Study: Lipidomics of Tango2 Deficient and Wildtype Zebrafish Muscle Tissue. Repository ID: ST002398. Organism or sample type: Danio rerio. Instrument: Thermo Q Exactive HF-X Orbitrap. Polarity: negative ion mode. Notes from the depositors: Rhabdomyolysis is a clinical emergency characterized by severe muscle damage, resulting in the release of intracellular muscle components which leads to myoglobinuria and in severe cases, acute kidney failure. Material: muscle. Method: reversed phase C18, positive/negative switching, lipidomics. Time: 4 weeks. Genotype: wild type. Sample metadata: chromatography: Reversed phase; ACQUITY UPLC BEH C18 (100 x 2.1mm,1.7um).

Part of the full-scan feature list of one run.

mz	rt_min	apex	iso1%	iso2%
1519.9656	13.60	1.6e6	-	-
934.7077	13.60	1.5e6	70	40
961.7265	13.60	1.2e6	63	-
754.6954	13.60	5.2e5	-	-
863.6115	13.60	5.1e5	-	-
691.6989	13.60	3.4e5	-	-
680.0287	13.60	2.7e5	-	-
788.7969	13.60	2.7e5	-	-
982.7897	13.62	1.2e6	67	-
218.8812	13.62	9.5e5	-	-
708.6894	13.62	9.1e5	39	-
1431.9370	13.62	4.0e5	83	-
734.4739	13.62	3.9e5	-	-
322.9933	13.62	2.2e5	-	-
845.8349	13.64	1.6e6	66	-
1468.9390	13.64	1.6e6	-	-
1419.9371	13.64	1.4e6	80	-
722.9750	13.64	5.7e5	-	-
1040.8068	13.64	3.8e5	85	-
796.0849	13.64	3.2e5	-	-
420.9902	13.64	2.7e5	-	-
261.7752	13.64	2.7e5	-	-
815.8247	13.67	2.8e6	59	-
901.8989	13.67	1.4e6	84	-
863.5539	13.67	9.1e5	-	-
882.6986	13.67	8.0e5	52	-
941.9311	13.67	3.1e5	-	-
1517.9505	13.69	1.3e6	85	-
928.7503	13.69	1.1e6	62	-
1545.9774	13.69	7.8e5	-	-
920.7223	13.69	6.3e5	-	-
952.7758	13.69	5.4e5	-	-
664.6624	13.69	2.9e5	-	-
1535.9285	13.69	2.8e5	-	-
749.5140	13.69	2.8e5	-	-
861.6144	13.69	2.7e5	-	-
264.9906	13.69	2.5e5	-	-
401.0212	13.69	2.2e5	-	-
915.7578	13.71	2.2e6	59	17
855.7359	13.71	1.6e6	56	-
